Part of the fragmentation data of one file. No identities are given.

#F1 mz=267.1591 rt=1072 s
Mass:
91.052 105.069 107.079 119.085 121.100 123.113 129.068 131.085 133.089 143.086 145.102 146.107 153.055 157.100 159.117 161.065 173.132 175.080 185.109 185.133 187.102 187.148 188.153 189.093 201.127 203.143 204.147 213.129 221.151 231.138 232.143 233.152 249.149 250.155 251.157 267.161
Relative:
2.0 5.4 2.3 4.9 2.6 2.2 2.2 5.5 2.3 4.0 12.8 1.8 2.6 3.8 6.5 4.4 2.8 7.0 8.2 8.1 32.5 32.8 5.9 6.0 2.8 12.5 2.0 7.4 2.2 87.1 14.5 2.2 100.0 19.4 2.7 8.2
